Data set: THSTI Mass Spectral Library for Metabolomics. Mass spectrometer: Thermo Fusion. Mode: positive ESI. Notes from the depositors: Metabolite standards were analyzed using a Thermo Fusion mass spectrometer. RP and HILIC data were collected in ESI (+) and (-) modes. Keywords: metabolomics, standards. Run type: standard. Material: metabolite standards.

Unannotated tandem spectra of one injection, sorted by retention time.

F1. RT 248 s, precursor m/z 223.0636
BEGIN PEAKS
67.9976 : 46
117.0411 : 50
120.1610 : 46
129.1478 : 51
209.0127 : 100
END PEAKS

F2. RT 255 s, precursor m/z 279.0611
BEGIN PEAKS
51.9368 : 6
147.1135 : 5
149.0250 : 100
197.7714 : 6
206.0472 : 38
206.1887 : 5
END PEAKS

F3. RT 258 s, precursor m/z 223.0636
BEGIN PEAKS
96.0276 : 60
208.8356 : 67
209.0129 : 100
219.8663 : 62
END PEAKS

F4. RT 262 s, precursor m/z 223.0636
BEGIN PEAKS
59.0505 : 70
97.9111 : 61
163.8092 : 60
170.8143 : 60
178.0204 : 64
183.1237 : 57
209.0133 : 100
END PEAKS

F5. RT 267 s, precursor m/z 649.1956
BEGIN PEAKS
69.8932 : 17
91.8800 : 18
218.8764 : 21
291.9818 : 18
386.0179 : 20
386.0598 : 20
553.7999 : 18
649.2025 : 100
END PEAKS

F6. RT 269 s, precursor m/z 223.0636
BEGIN PEAKS
81.9711 : 100
89.0473 : 92
96.8619 : 92
209.0129 : 92
END PEAKS

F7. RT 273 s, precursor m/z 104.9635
BEGIN PEAKS
81.0010 : 15
90.9485 : 6
91.0582 : 100
92.9176 : 4
93.0372 : 11
95.0163 : 21
95.0501 : 5
96.9955 : 23
END PEAKS

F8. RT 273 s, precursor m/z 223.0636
BEGIN PEAKS
53.4666 : 37
54.5044 : 36
76.1638 : 39
81.1268 : 34
90.6729 : 37
90.9865 : 33
141.2586 : 36
173.5245 : 100
174.7690 : 39
216.5484 : 41
END PEAKS

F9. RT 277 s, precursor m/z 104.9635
BEGIN PEAKS
53.0628 : 3
81.0010 : 17
89.0577 : 3
89.9497 : 2
90.9484 : 3
91.0576 : 100
93.0373 : 4
95.0167 : 20
95.0499 : 5
96.9961 : 18
98.0117 : 3
99.0116 : 3
END PEAKS

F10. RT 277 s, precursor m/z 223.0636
BEGIN PEAKS
50.3586 : 37
50.8934 : 31
65.6696 : 35
74.8018 : 37
89.1586 : 33
105.6785 : 34
121.2694 : 31
134.7476 : 34
173.5188 : 100
173.5276 : 75
203.7052 : 39
209.0124 : 50
END PEAKS

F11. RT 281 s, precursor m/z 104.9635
BEGIN PEAKS
79.0215 : 3
80.9985 : 5
81.0011 : 17
85.0667 : 2
90.9483 : 5
91.0576 : 100
93.0375 : 11
95.0137 : 3
95.0167 : 18
95.0498 : 10
96.9960 : 14
103.0550 : 4
END PEAKS

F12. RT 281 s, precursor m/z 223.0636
BEGIN PEAKS
54.1825 : 6
59.7548 : 7
62.8611 : 6
84.6015 : 7
96.6604 : 7
98.1267 : 6
103.4968 : 6
105.2934 : 6
118.5850 : 6
135.5995 : 7
139.3526 : 8
173.5204 : 100
179.8168 : 8
210.7239 : 7
END PEAKS

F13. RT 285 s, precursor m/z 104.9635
BEGIN PEAKS
81.0010 : 12
90.9483 : 6
91.0582 : 100
93.0373 : 6
93.9805 : 3
95.0161 : 20
95.0498 : 5
96.9960 : 17
END PEAKS

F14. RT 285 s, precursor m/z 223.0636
BEGIN PEAKS
52.8609 : 17
62.7715 : 23
73.8529 : 19
144.8462 : 17
153.7207 : 16
167.3219 : 16
173.5240 : 100
209.0128 : 22
END PEAKS

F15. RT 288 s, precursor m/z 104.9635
BEGIN PEAKS
81.0010 : 13
90.9484 : 4
91.0582 : 100
93.0374 : 10
95.0167 : 17
95.0499 : 6
96.9955 : 20
END PEAKS

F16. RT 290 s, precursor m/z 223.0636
BEGIN PEAKS
65.8865 : 68
75.0981 : 58
96.0720 : 77
105.9978 : 61
209.0129 : 100
END PEAKS

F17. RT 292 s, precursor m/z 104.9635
BEGIN PEAKS
61.9486 : 3
81.0010 : 14
91.0582 : 100
93.0374 : 14
95.0167 : 24
95.0500 : 6
96.9928 : 5
96.9961 : 19
END PEAKS

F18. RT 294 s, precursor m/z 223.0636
BEGIN PEAKS
56.8924 : 65
113.9343 : 60
149.0243 : 66
152.9250 : 63
158.1868 : 60
168.0242 : 67
177.1435 : 67
190.0801 : 70
209.0128 : 100
END PEAKS

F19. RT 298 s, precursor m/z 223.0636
BEGIN PEAKS
68.0485 : 74
75.9389 : 62
97.1327 : 68
209.0133 : 100
END PEAKS

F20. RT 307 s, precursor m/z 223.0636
BEGIN PEAKS
50.4139 : 14
51.2337 : 14
51.8842 : 13
52.8392 : 14
64.7024 : 15
65.0904 : 13
75.7012 : 13
94.5997 : 14
96.4427 : 16
136.0278 : 14
158.4410 : 15
173.5194 : 100
173.5288 : 39
209.0127 : 14
END PEAKS

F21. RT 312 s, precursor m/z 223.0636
BEGIN PEAKS
59.9644 : 63
68.9304 : 62
82.0157 : 59
154.0703 : 61
209.0129 : 100
END PEAKS

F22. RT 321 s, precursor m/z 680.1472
BEGIN PEAKS
64.9087 : 13
149.8349 : 12
154.9723 : 11
160.0057 : 10
188.2127 : 10
197.2204 : 11
215.9377 : 12
216.0070 : 11
219.2494 : 11
327.9107 : 12
385.9172 : 13
422.0405 : 17
423.0467 : 100
440.0532 : 60
END PEAKS

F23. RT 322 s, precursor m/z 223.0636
BEGIN PEAKS
50.0480 : 78
62.0143 : 95
83.9696 : 100
142.9811 : 90
END PEAKS

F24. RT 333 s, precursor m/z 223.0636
BEGIN PEAKS
54.4736 : 18
58.0993 : 16
63.8795 : 15
66.0887 : 18
68.5267 : 17
75.5498 : 15
108.7772 : 18
114.3505 : 15
125.9379 : 18
173.5181 : 100
173.5275 : 85
176.3116 : 17
END PEAKS

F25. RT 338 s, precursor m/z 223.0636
BEGIN PEAKS
76.0042 : 96
119.0864 : 100
166.1513 : 79
170.1880 : 84
209.0129 : 95
END PEAKS

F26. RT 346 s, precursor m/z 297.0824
BEGIN PEAKS
69.0698 : 20
155.1078 : 18
283.0332 : 100
292.9155 : 25
END PEAKS

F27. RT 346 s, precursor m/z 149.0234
BEGIN PEAKS
84.9600 : 100
102.9705 : 57
116.9870 : 4
120.9811 : 51
134.9967 : 6
138.9926 : 4
END PEAKS

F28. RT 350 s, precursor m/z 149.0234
BEGIN PEAKS
84.9600 : 100
102.9706 : 58
116.9869 : 3
120.9811 : 47
134.9967 : 6
138.9917 : 5
END PEAKS

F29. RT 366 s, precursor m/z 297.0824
BEGIN PEAKS
50.0439 : 20
56.9486 : 22
62.9847 : 19
149.0915 : 19
202.2088 : 22
207.1409 : 22
267.0012 : 27
283.0328 : 100
END PEAKS

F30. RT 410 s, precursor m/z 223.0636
BEGIN PEAKS
81.8665 : 93
95.0448 : 99
100.9177 : 82
125.8425 : 100
130.8225 : 99
END PEAKS

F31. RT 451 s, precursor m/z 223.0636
BEGIN PEAKS
50.2669 : 6
50.7767 : 5
56.3004 : 6
57.3600 : 6
60.8729 : 6
61.4032 : 5
67.5838 : 6
87.2191 : 6
103.0754 : 6
130.6766 : 6
137.9501 : 6
148.6654 : 6
173.5227 : 100
174.7475 : 6
END PEAKS

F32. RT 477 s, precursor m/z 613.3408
BEGIN PEAKS
108.9054 : 4
138.0041 : 5
362.8910 : 5
386.1354 : 6
386.1649 : 6
613.3419 : 100
END PEAKS

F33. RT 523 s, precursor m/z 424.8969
BEGIN PEAKS
90.9775 : 100
91.8926 : 17
106.1236 : 18
220.9359 : 21
271.1514 : 19
292.1051 : 17
361.0484 : 64
362.0519 : 32
385.8878 : 18
END PEAKS

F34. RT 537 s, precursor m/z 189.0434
BEGIN PEAKS
84.9600 : 100
102.9712 : 10
119.8800 : 6
123.8648 : 7
END PEAKS

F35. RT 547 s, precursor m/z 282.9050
BEGIN PEAKS
74.0377 : 13
84.9578 : 14
84.9605 : 68
122.1520 : 11
134.0968 : 100
141.1359 : 12
151.9256 : 12
211.1376 : 14
END PEAKS

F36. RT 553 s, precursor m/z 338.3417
BEGIN PEAKS
50.9980 : 4
63.0943 : 4
134.1060 : 4
163.9456 : 4
181.2043 : 4
225.0446 : 5
279.0905 : 100
293.1084 : 5
297.1008 : 44
END PEAKS

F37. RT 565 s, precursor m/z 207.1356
BEGIN PEAKS
62.8947 : 6
84.9600 : 100
102.9710 : 10
114.9488 : 11
116.9723 : 7
END PEAKS

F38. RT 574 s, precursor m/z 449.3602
BEGIN PEAKS
54.0220 : 26
58.9378 : 23
229.2431 : 22
449.3650 : 100
END PEAKS

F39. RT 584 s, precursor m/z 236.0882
BEGIN PEAKS
84.9604 : 100
143.1634 : 23
209.8425 : 22
223.0646 : 29
END PEAKS

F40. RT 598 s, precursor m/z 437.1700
BEGIN PEAKS
85.1214 : 5
90.9774 : 10
102.0590 : 6
115.1557 : 5
175.0827 : 5
178.1218 : 5
200.0490 : 5
203.1114 : 7
233.0166 : 5
303.1211 : 15
385.6994 : 5
412.9379 : 5
421.7254 : 5
437.1727 : 100
END PEAKS

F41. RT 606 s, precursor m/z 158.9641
BEGIN PEAKS
84.9607 : 100
102.9715 : 10
END PEAKS

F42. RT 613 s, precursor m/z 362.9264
BEGIN PEAKS
90.9769 : 100
149.0497 : 5
158.9651 : 5
179.0021 : 3
197.0132 : 4
222.9926 : 6
235.0653 : 5
253.0750 : 46
271.0879 : 3
279.0559 : 13
284.7418 : 4
296.0331 : 4
297.0670 : 20
335.1560 : 4
END PEAKS

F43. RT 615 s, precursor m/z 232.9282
BEGIN PEAKS
57.4133 : 5
63.7524 : 6
76.4049 : 5
84.9604 : 29
93.1370 : 5
109.3460 : 6
112.3920 : 6
119.2072 : 5
148.4731 : 5
173.5193 : 100
173.5288 : 36
182.2201 : 6
187.1814 : 5
END PEAKS

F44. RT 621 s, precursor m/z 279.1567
BEGIN PEAKS
80.9486 : 12
83.0279 : 2
84.9605 : 15
149.0235 : 100
150.0275 : 3
158.9281 : 22
176.9396 : 13
186.9237 : 6
201.0469 : 16
204.9350 : 11
219.0572 : 46
220.0617 : 3
232.9299 : 8
260.7795 : 3
END PEAKS

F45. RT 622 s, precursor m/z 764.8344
BEGIN PEAKS
78.0939 : 4
90.9740 : 4
90.9774 : 19
158.9650 : 8
209.9696 : 4
219.9121 : 4
220.9351 : 32
251.2294 : 4
288.9221 : 100
331.1208 : 4
373.9573 : 3
386.3355 : 4
439.5053 : 4
452.6566 : 3
END PEAKS

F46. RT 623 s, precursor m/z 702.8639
BEGIN PEAKS
83.0698 : 5
90.9770 : 46
117.9095 : 5
158.9641 : 67
220.9361 : 9
221.1335 : 5
226.9520 : 100
288.9241 : 10
292.8866 : 6
312.3364 : 6
384.7108 : 5
406.6605 : 6
476.0666 : 6
617.1255 : 6
END PEAKS

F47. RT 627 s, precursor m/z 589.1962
BEGIN PEAKS
83.9963 : 5
90.9775 : 19
220.9358 : 6
326.8603 : 4
347.1265 : 5
360.0506 : 4
589.1970 : 100
END PEAKS

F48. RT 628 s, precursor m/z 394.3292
BEGIN PEAKS
88.0405 : 59
136.8714 : 53
249.2686 : 59
322.2549 : 100
END PEAKS

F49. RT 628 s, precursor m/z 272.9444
BEGIN PEAKS
89.0970 : 29
90.9775 : 100
186.0898 : 28
194.7688 : 24
END PEAKS

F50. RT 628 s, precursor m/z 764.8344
BEGIN PEAKS
90.9770 : 26
160.9720 : 4
220.9349 : 35
226.9521 : 4
288.9223 : 100
386.3143 : 4
463.6716 : 4
529.9768 : 4
535.1296 : 4
644.2645 : 4
678.6384 : 5
END PEAKS

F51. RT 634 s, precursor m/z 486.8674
BEGIN PEAKS
53.0595 : 6
90.9775 : 100
96.0131 : 6
220.9347 : 68
282.9048 : 55
300.9167 : 9
END PEAKS

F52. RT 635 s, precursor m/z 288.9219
BEGIN PEAKS
90.9769 : 100
173.5189 : 26
173.5284 : 11
END PEAKS

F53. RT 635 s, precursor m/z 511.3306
BEGIN PEAKS
90.9770 : 8
167.0018 : 4
185.0123 : 35
203.0229 : 100
217.0385 : 7
220.9347 : 4
221.0335 : 26
325.1689 : 27
343.1794 : 80
344.1822 : 7
357.1962 : 6
361.1909 : 7
END PEAKS

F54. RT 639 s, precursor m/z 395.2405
BEGIN PEAKS
105.1224 : 83
110.8471 : 76
264.8096 : 97
282.3438 : 91
330.2843 : 83
386.3580 : 100
END PEAKS

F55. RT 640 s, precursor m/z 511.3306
BEGIN PEAKS
90.9769 : 8
185.0123 : 32
203.0229 : 100
204.0263 : 2
217.0389 : 8
220.9350 : 4
221.0334 : 31
325.1688 : 21
343.1794 : 85
344.1830 : 7
357.1959 : 7
361.1900 : 7
END PEAKS

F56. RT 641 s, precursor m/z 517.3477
BEGIN PEAKS
64.9499 : 4
90.9774 : 19
158.9651 : 8
215.1602 : 4
266.1463 : 4
268.8224 : 4
309.2058 : 15
322.2511 : 4
449.3608 : 100
450.3656 : 6
END PEAKS

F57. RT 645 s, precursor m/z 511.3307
BEGIN PEAKS
90.9768 : 11
185.0122 : 29
203.0229 : 100
217.0389 : 7
220.9350 : 6
221.0334 : 26
325.1690 : 21
343.1796 : 77
344.1834 : 6
357.1958 : 5
361.1896 : 8
END PEAKS

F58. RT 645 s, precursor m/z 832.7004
BEGIN PEAKS
90.9775 : 11
135.0490 : 2
158.9651 : 4
220.9365 : 11
288.9224 : 37
360.3242 : 100
361.3291 : 7
406.3297 : 62
407.3364 : 3
436.2539 : 2
449.3645 : 9
END PEAKS

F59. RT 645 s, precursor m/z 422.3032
BEGIN PEAKS
50.9410 : 7
90.9775 : 39
186.1531 : 7
192.9798 : 8
218.9514 : 8
287.2361 : 9
376.2903 : 60
376.3184 : 10
386.3156 : 9
394.2997 : 100
END PEAKS

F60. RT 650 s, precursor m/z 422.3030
BEGIN PEAKS
90.9772 : 18
119.8400 : 13
152.9195 : 15
343.0709 : 13
376.2921 : 66
386.0104 : 20
394.2999 : 100
END PEAKS
